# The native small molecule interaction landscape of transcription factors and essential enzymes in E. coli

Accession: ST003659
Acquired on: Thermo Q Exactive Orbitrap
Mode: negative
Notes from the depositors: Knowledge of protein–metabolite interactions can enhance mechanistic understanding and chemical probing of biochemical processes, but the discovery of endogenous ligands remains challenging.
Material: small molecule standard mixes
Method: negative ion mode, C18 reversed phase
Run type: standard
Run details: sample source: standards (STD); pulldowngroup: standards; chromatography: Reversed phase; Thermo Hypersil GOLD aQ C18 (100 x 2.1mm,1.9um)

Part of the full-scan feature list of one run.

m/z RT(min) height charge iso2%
298.246 8.59 6.4e4 - -
876.752 8.59 5.9e4 - -
467.205 8.59 5.2e4 - -
924.743 8.61 5.7e4 - -
453.394 8.62 7.5e4 - -
772.792 8.62 6.9e4 - -
289.129 8.62 6.2e4 - -
476.858 8.62 6.1e4 - -
341.232 8.64 6.9e4 - -
605.587 8.66 9.2e4 - -
835.614 8.66 9.0e4 - -
841.575 8.66 7.5e4 - -
397.332 8.67 6.5e4 - -
376.894 8.67 5.4e4 - -
185.081 8.69 7.9e4 - -
315.180 8.69 7.6e4 - -
446.906 8.69 6.9e4 - -
174.894 8.69 6.1e4 - -
487.254 8.69 5.9e4 - -
323.220 8.69 5.6e4 - -
764.604 8.70 9.6e4 - -
492.898 8.70 6.6e4 - -
255.123 8.72 7.4e4 - -
371.171 8.72 5.4e4 - -
608.876 8.74 7.9e4 - -
662.834 8.74 7.4e4 - -
544.857 8.74 5.8e4 - -
567.845 8.75 6.7e4 - -
864.776 8.77 7.2e4 - -
217.107 8.77 6.0e4 - -
306.085 8.78 1.0e5 - -
229.107 8.78 8.4e4 - -
227.966 8.80 6.3e4 - -
604.823 8.82 9.7e4 - -
283.155 8.82 8.7e4 - -
239.092 8.82 6.1e4 - -
230.984 8.82 6.0e4 - -
656.866 8.83 8.2e4 - -
964.720 8.83 7.3e4 - -
417.212 8.83 6.9e4 - -
764.827 8.83 6.3e4 - -
343.176 8.83 6.1e4 - -
576.863 8.85 1.1e5 - -
433.244 8.85 8.4e4 - -
610.874 8.85 7.0e4 - -
241.144 8.85 6.6e4 - -
406.942 8.85 6.4e4 - -
279.163 8.87 8.0e4 - -
282.252 8.87 7.9e4 - -
786.770 8.87 6.9e4 - -
491.286 8.87 6.4e4 - -
323.186 8.87 6.1e4 - -
445.244 8.88 1.0e5 - -
234.944 8.88 9.8e4 - -
526.910 8.88 9.7e4 - -
420.922 8.88 7.4e4 - -
446.869 8.88 7.4e4 - -
435.296 8.90 7.4e4 - -
395.389 8.91 7.6e4 - -
688.826 8.91 7.5e4 - -
850.739 8.91 6.5e4 - -
333.191 8.93 7.7e4 - -
946.738 8.93 6.8e4 - -
448.306 8.93 5.7e4 - -
463.255 8.95 7.4e4 - -
605.587 8.95 6.3e4 - -
227.128 8.96 8.3e4 - -
523.276 8.96 8.0e4 - -
301.165 8.96 6.8e4 - -
542.853 8.98 9.1e4 - -
417.212 8.98 8.7e4 - -
802.746 8.98 6.9e4 - -
429.212 8.98 6.4e4 - -
538.828 8.98 6.3e4 - -
754.814 8.99 8.5e4 - -
227.165 8.99 7.1e4 - -
478.850 8.99 6.2e4 - -
719.783 8.99 6.1e4 - -
572.899 9.01 7.1e4 - -
592.835 9.03 7.3e4 - -
696.837 9.03 7.2e4 - -
266.151 9.03 6.2e4 - -
864.719 9.03 5.2e4 - -
463.219 9.04 8.3e4 - -
217.107 9.04 6.8e4 - -
604.823 9.06 9.4e4 - -
479.250 9.06 7.6e4 - -
864.775 9.06 7.5e4 - -
257.239 9.06 7.4e4 - -
311.222 9.06 6.8e4 - -
410.862 9.06 6.6e4 - -
333.191 9.06 6.0e4 - -
494.896 9.07 1.0e5 - -
504.910 9.07 7.8e4 - -
477.233 9.07 7.1e4 - -
315.180 9.07 7.0e4 - -
654.868 9.07 6.2e4 - -
323.220 9.09 5.9e4 - -
317.124 9.11 7.8e4 - -
948.742 9.11 7.8e4 - -
720.784 9.11 5.9e4 - -
715.590 9.12 6.8e4 - -
336.956 9.12 6.4e4 - -
292.938 9.12 6.2e4 - -
809.584 9.14 7.8e4 - -
185.117 9.14 7.5e4 - -
316.911 9.14 7.4e4 - -
271.227 9.14 7.3e4 - -
325.311 9.14 7.3e4 - -
492.871 9.14 6.4e4 - -
754.814 9.15 8.5e4 - -
362.872 9.15 6.8e4 - -
786.769 9.17 8.3e4 - -
590.842 9.17 7.2e4 - -
233.154 9.17 6.3e4 - -
846.797 9.19 8.2e4 - -
227.164 9.19 7.3e4 - -
376.894 9.19 6.3e4 - -
765.776 9.19 6.1e4 - -
572.863 9.19 5.6e4 - -
536.815 9.20 6.9e4 - -
706.820 9.22 8.3e4 - -
900.749 9.22 6.1e4 - -
781.754 9.22 5.8e4 - -
214.002 9.23 6.0e4 - -
802.805 9.25 8.1e4 - -
541.891 9.25 6.5e4 - -
567.845 9.26 7.2e4 - -
747.798 9.26 7.1e4 - -
266.151 9.26 6.8e4 - -
772.792 9.26 6.8e4 - -
341.232 9.26 6.7e4 - -
938.721 9.26 6.7e4 - -
696.838 9.28 6.6e4 - -
523.275 9.30 7.3e4 - -
234.944 9.30 7.1e4 - -
948.742 9.30 6.8e4 - -
490.874 9.30 6.8e4 - -
282.979 9.30 6.6e4 - -
278.923 9.30 6.1e4 - -
911.613 9.31 9.2e4 - -
252.945 9.31 8.4e4 - -
217.107 9.31 6.1e4 - -
201.076 9.31 5.5e4 - -
829.604 9.33 9.6e4 - -
685.598 9.33 9.2e4 - -
257.239 9.33 6.6e4 - -
733.819 9.34 7.1e4 - -
307.910 9.34 6.5e4 - -
590.841 9.36 8.1e4 - -
423.420 9.36 6.7e4 - -
702.855 9.38 8.9e4 - -
557.870 9.38 7.9e4 - -
174.991 9.38 7.1e4 - -
211.133 9.38 7.1e4 - -
305.054 9.38 7.0e4 - -
227.966 9.39 7.5e4 - -
339.955 9.39 7.4e4 - -
255.123 9.39 7.2e4 - -
524.844 9.39 6.9e4 - -
916.726 9.41 8.0e4 - -
848.794 9.41 7.3e4 - -
802.746 9.41 7.1e4 - -
375.293 9.41 6.8e4 - -
550.902 9.41 5.8e4 - -
900.748 9.42 9.9e4 - -
772.792 9.42 8.0e4 - -
311.222 9.42 6.2e4 - -
902.750 9.44 9.2e4 - -
465.466 9.44 7.1e4 - -
521.260 9.44 7.0e4 - -
978.697 9.44 7.0e4 - -
507.477 9.45 8.0e4 - -
401.181 9.47 6.3e4 - -
654.805 9.49 6.5e4 - -
601.863 9.49 5.4e4 - -
795.788 9.50 6.5e4 - -
946.741 9.52 9.7e4 - -
802.805 9.52 7.9e4 - -
751.567 9.52 7.3e4 - -
158.924 9.52 6.3e4 - -
282.978 9.53 7.2e4 - -
836.769 9.55 8.6e4 - -
809.584 9.55 7.6e4 - -
622.787 9.55 6.4e4 - -
443.228 9.55 6.2e4 - -
818.785 9.56 9.3e4 - -
244.946 9.56 6.3e4 - -
227.966 9.58 8.4e4 - -
656.867 9.58 6.9e4 - -
965.724 9.58 6.8e4 - -
490.873 9.60 7.6e4 - -
764.827 9.61 9.7e4 - -
911.613 9.61 6.8e4 - -
386.917 9.61 6.2e4 - -
257.102 9.61 5.9e4 - -
910.761 9.63 1.1e5 - -
696.838 9.64 9.2e4 - -
396.392 9.64 7.4e4 - -
304.772 9.66 7.8e4 - -
311.222 9.67 7.3e4 - -
283.155 9.69 8.1e4 - -
833.763 9.69 8.0e4 - -
966.724 9.69 7.2e4 - -
507.280 9.69 7.0e4 - -
230.967 9.71 9.1e4 - -
291.946 9.71 7.7e4 - -
283.191 9.71 7.1e4 - -
505.874 9.72 7.6e4 - -
325.311 9.72 5.7e4 - -
601.863 9.74 7.0e4 - -
389.217 9.74 6.5e4 - -
554.843 9.75 8.1e4 - -
702.855 9.75 7.9e4 - -
408.864 9.75 6.7e4 - -
557.870 9.77 7.3e4 - -
257.239 9.77 6.8e4 - -
451.451 9.78 7.8e4 - -
293.929 9.78 7.5e4 - -
185.154 9.78 7.0e4 - -
719.785 9.78 6.9e4 - -
851.744 9.88 6.8e4 - -
584.859 9.89 6.6e4 - -
902.750 9.92 8.9e4 - -
